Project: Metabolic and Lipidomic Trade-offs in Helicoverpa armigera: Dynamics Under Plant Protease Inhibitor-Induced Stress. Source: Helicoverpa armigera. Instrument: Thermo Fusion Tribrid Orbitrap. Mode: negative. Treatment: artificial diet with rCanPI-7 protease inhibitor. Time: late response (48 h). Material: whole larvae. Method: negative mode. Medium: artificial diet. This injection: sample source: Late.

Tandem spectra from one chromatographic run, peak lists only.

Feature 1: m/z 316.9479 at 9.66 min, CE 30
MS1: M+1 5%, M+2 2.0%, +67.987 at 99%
Product m/z: 112.9855
Abund: 1.000

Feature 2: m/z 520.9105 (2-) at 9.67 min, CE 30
Product m/z: 112.9855,142.2705,173.4824,173.4915,180.9731,207.1048,248.9606,263.8759,292.6291,316.9479,357.9848,368.0596
Abund: 1.000,0.021,0.041,0.077,0.337,0.022,0.569,0.020,0.023,0.092,0.021,0.021

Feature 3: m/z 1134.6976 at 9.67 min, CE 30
Product m/z: 117.9036,122.0277,138.1716,147.8991,151.8770,218.1647,234.1636,406.7745,565.0828,1134.6991
Abund: 0.117,0.133,0.143,0.151,0.118,0.131,0.137,0.131,0.164,1.000

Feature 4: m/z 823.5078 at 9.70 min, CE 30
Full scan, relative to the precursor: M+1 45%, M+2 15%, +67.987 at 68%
Product m/z: 127.0508,145.0613,277.2171,278.2209,279.2332,280.2366,281.2485,351.1597,391.8161,405.2761,406.3486,445.2699,599.2307,669.5236,687.5320
Abund: 0.069,0.050,0.075,0.034,0.030,0.025,0.039,0.024,0.026,0.030,0.026,0.024,0.021,0.049,1.000

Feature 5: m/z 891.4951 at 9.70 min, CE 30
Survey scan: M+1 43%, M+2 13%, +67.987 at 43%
Product m/z: 79.9657,96.1303,112.9854,127.0509,151.8649,210.1782,265.2827,269.0231,280.2404,280.2829,309.8660,405.2757,417.2372,445.1655,445.2692,475.6713,552.7648,572.8195,613.4935,669.5222,687.5325
Abund: 0.031,0.042,0.046,0.052,0.031,0.035,0.034,0.033,0.035,0.034,0.039,0.057,0.036,0.046,0.034,0.037,0.036,0.036,0.039,0.062,1.000

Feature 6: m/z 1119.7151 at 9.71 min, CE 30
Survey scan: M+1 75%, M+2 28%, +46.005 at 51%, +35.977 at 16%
Product m/z: 82.8767,112.9851,148.8195,148.8309,171.1226,205.1604,647.2850,969.1661,1119.7075
Abund: 0.210,0.288,0.432,1.000,0.218,0.436,0.241,0.309,0.258

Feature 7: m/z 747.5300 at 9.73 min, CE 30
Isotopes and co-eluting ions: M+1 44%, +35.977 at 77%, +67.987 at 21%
Product m/z: 139.9919,151.0398,168.0433,171.1536,174.9402,229.8481,255.2338,373.4317,426.1897,687.5078,727.9056
Abund: 0.057,0.253,0.509,0.067,0.057,0.062,0.090,0.065,0.063,1.000,0.069

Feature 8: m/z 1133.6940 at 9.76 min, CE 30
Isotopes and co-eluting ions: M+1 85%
Product m/z: 94.9797,110.1008,220.1816,318.1089,319.3981,563.3435,610.7148,1122.6969,1133.6974
Abund: 0.397,0.388,0.339,0.403,0.352,0.382,0.363,0.406,1.000

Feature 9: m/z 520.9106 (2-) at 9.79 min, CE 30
Product m/z: 83.8433,87.6917,95.7666,96.7986,103.3365,107.2457,112.9856,122.2949,173.4813,173.4902,180.9731,210.6417,248.9604,335.3957,373.1850,443.1921,701.5424
Abund: 0.056,0.057,0.061,0.065,0.057,0.057,1.000,0.053,0.098,0.724,0.472,0.052,0.678,0.068,0.074,0.061,0.069

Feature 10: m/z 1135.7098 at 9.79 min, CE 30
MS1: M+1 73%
Product m/z: 253.9491,305.0561,357.4232,406.4816,570.1950,653.4461,1059.4872,1135.7128
Abund: 0.464,0.443,0.424,0.417,0.411,0.435,0.449,1.000

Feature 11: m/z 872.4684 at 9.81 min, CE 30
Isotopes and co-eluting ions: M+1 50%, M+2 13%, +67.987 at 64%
Product m/z: 112.9852,140.0117,277.2175,279.2332,474.2624,476.2775,736.4930
Abund: 0.034,0.024,1.000,0.759,0.030,0.057,0.197

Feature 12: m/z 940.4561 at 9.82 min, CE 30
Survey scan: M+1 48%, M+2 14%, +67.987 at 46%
Product m/z: 106.9930,112.9856,112.9893,140.0117,277.2174,279.2330,286.7354,382.9567,383.1702,402.0466,474.2636,476.2797,521.0541,681.0226,736.4928,749.9558
Abund: 0.022,0.152,0.035,0.038,1.000,0.697,0.027,0.022,0.024,0.026,0.046,0.066,0.024,0.027,0.325,0.027
